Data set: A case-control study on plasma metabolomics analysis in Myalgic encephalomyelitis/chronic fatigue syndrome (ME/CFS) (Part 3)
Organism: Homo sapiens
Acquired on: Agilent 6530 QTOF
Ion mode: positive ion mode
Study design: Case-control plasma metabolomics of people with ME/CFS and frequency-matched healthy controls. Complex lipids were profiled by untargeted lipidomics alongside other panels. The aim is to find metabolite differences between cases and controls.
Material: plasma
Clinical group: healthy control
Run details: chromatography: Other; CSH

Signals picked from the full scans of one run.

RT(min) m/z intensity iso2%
8.58 464.375 4.9e3 -
8.58 480.395 3.0e3 -
8.58 214.090 2.4e3 -
8.58 122.063 1.1e4 -
8.58 798.661 3.8e3 -
8.60 300.286 5.1e3 -
8.60 252.227 2.9e3 -
8.60 390.284 2.8e3 -
8.61 453.228 1.0e4 -
8.61 300.150 5.1e3 -
8.61 205.188 3.5e3 -
8.61 199.170 2.9e3 -
8.61 752.563 2.4e3 -
8.62 381.285 3.0e3 -
8.63 275.276 3.8e3 -
8.63 196.865 3.4e3 -
8.63 254.240 2.7e3 -
8.63 165.111 2.4e3 -
8.63 194.118 4.6e3 -
8.63 788.674 2.8e3 -
8.64 762.654 3.0e3 -
8.64 748.041 2.4e3 -
8.65 258.100 3.7e3 -
8.66 136.064 3.2e3 -
8.66 178.121 2.9e3 -
8.67 592.956 2.6e3 -
8.67 269.252 2.3e3 -
8.68 480.397 2.8e3 -
8.68 752.692 2.4e3 -
8.69 535.912 4.3e3 -
8.69 228.103 3.6e3 -
8.70 302.142 2.7e3 -
8.71 199.174 3.2e3 -
8.71 778.618 2.5e3 -
8.71 548.922 2.4e3 -
8.71 126.106 2.3e3 -
8.72 138.126 4.6e3 -
8.72 138.906 3.9e3 -
8.72 815.693 2.9e3 -
8.72 283.262 2.8e3 -
8.72 411.183 2.7e3 -
8.73 520.885 2.9e3 -
8.74 267.254 6.8e3 -
8.75 242.119 3.3e3 -
8.75 748.034 2.6e3 -
8.75 940.763 2.4e3 -
8.76 250.987 3.4e3 -
8.76 778.638 2.4e3 -
8.77 890.768 3.2e3 -
8.77 413.267 3.1e3 -
8.77 390.281 2.6e3 -
8.77 178.121 2.3e3 -
8.78 535.909 3.3e3 -
8.80 865.714 2.5e3 -
8.81 300.288 5.1e3 -
8.81 238.210 3.6e3 -
8.81 258.098 3.0e3 -
8.81 592.949 2.5e3 -
8.81 916.777 2.4e3 -
8.82 228.105 4.0e3 -
8.82 752.571 2.5e3 -
8.83 242.226 5.7e3 -
8.83 151.097 2.4e3 -
8.84 153.137 4.7e3 -
8.84 206.089 4.5e3 -
8.84 265.142 2.6e3 -
8.84 165.113 2.6e3 -
8.84 544.920 2.4e3 -
8.85 480.389 3.2e3 -
8.85 230.142 2.9e3 -
8.86 238.211 3.4e3 -
8.86 199.173 2.8e3 -
8.86 368.265 2.7e3 -
8.87 300.145 6.6e3 -
8.87 214.193 1.2e4 -
8.87 453.228 1.0e4 -
8.87 255.235 8.4e3 -
8.88 1054.296 1.1e4 101
8.88 236.167 5.8e3 -
8.88 254.821 2.8e3 -
8.88 636.660 2.5e3 -
8.89 678.676 3.6e3 -
8.90 966.766 3.0e3 55
8.90 1083.306 2.4e3 -
8.91 381.283 2.7e3 -
8.91 219.205 2.7e3 -
8.92 302.145 3.4e3 -
8.92 134.098 2.9e3 -
8.92 815.694 2.8e3 -
8.92 712.643 5.2e3 -
8.92 236.168 5.1e3 -
8.92 916.748 4.3e3 -
8.92 663.454 3.6e3 -
8.92 778.637 3.0e3 -
8.93 352.247 3.3e3 -
8.93 136.067 3.3e3 -
8.93 256.820 3.3e3 -
8.93 814.691 2.6e3 -
8.94 338.092 6.7e3 -
8.95 551.929 3.7e3 -
